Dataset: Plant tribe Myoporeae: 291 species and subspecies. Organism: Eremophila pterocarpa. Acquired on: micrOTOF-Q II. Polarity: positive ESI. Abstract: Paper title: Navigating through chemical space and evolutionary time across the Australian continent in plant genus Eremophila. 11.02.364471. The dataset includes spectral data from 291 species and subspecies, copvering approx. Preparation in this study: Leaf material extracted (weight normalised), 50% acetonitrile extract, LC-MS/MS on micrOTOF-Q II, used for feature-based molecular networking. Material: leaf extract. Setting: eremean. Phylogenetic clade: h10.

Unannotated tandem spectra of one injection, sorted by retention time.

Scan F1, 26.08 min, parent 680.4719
551.3151 [149];
552.3497 [59];
607.3832 [289];
607.5234 [69];
608.3950 [381];
608.4682 [58];
609.3967 [80];
663.4494 [1000];
664.4503 [512];
665.4241 [95];
665.4772 [91]

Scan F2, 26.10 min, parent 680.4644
551.3336 [134];
552.3243 [63];
607.3910 [416];
608.3912 [128];
609.3857 [57];
663.4494 [1000];
663.6876 [48];
664.4558 [396];
665.4536 [86];
665.5541 [47]

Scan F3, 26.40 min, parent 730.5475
83.0529 [58];
429.3701 [1000];
430.3795 [358];
431.3789 [69];
509.2858 [51];
595.4438 [128];
597.5206 [50];
603.5534 [51];
613.4493 [282];
614.4382 [165];
615.4680 [55];
677.5083 [109];
678.5137 [89];
679.4841 [65];
695.5136 [208];
696.5178 [210]

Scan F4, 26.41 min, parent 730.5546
71.0525 [47];
429.3705 [1000];
430.3774 [231];
431.3784 [54];
491.3964 [68];
549.4153 [54];
567.4363 [77];
595.4286 [168];
595.5004 [99];
596.4576 [94];
596.5258 [43];
613.4462 [334];
614.4460 [119];
614.5065 [97];
615.4478 [44];
667.4326 [44];
677.5125 [287];
677.7053 [44];
678.5330 [81];
695.5168 [358];
695.7629 [46];
696.5320 [149];
697.5286 [70];
721.2405 [46]

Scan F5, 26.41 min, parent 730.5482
165.1208 [59];
429.3770 [1000];
430.3733 [397];
431.3851 [71];
539.4478 [52];
577.4222 [88];
595.4251 [99];
596.4367 [105];
613.4452 [332];
614.4629 [221];
677.4938 [193];
678.5099 [89];
679.5024 [57];
695.5327 [280];
695.7081 [55];
696.5217 [247];
697.5032 [55]

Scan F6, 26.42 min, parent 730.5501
273.1540 [50];
429.3705 [1000];
429.5027 [61];
430.3738 [374];
431.3809 [53];
431.4579 [49];
526.1582 [54];
549.4101 [45];
567.4418 [58];
568.4451 [66];
568.4937 [52];
577.4065 [67];
595.4745 [97];
596.4391 [67];
605.1477 [64];
613.4462 [385];
613.5856 [67];
614.4545 [124];
615.4401 [62];
677.5151 [327];
678.5110 [101];
695.5193 [425];
696.5354 [184];
697.5397 [57];
714.5103 [45]

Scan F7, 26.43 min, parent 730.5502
83.0472 [39];
429.3695 [1000];
430.3805 [286];
539.4424 [40];
567.4319 [48];
567.5090 [65];
577.4790 [50];
595.4302 [169];
596.4312 [50];
613.4418 [245];
614.4573 [188];
615.4408 [41];
631.3218 [39];
677.5154 [223];
678.5090 [124];
692.4715 [42];
695.5095 [255];
695.6813 [62];
696.5251 [136];
708.3667 [40]

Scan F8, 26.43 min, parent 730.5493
165.0927 [51];
325.1421 [69];
429.3696 [1000];
430.3712 [322];
431.3752 [68];
442.1190 [55];
568.4376 [59];
577.4431 [64];
595.4583 [85];
613.4510 [234];
614.4438 [174];
615.4290 [48];
615.5033 [54];
650.4777 [65];
677.5103 [157];
678.4868 [143];
678.6562 [69];
695.5166 [322];
696.0276 [43];
696.5235 [154];
697.4924 [43]

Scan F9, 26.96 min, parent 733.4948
469.3510 [49];
696.5204 [51];
733.4973 [1000]

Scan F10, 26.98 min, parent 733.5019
203.0442 [64];
288.1155 [56];
429.3743 [54];
679.5394 [52];
733.5032 [1000]

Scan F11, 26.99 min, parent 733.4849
429.3754 [1000];
696.5197 [887]

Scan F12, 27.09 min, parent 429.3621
71.0862 [46];
81.0660 [86];
97.1032 [51];
109.1019 [77];
149.0996 [76];
151.0774 [81];
163.1113 [156];
165.0902 [1000];
166.0939 [139];
177.0878 [167];
191.1100 [83];
205.1190 [143];
217.1534 [50];
219.1400 [70];
233.1559 [61];
275.2148 [60];
289.2135 [66];
289.2813 [117];
317.2556 [45];
429.3647 [221]
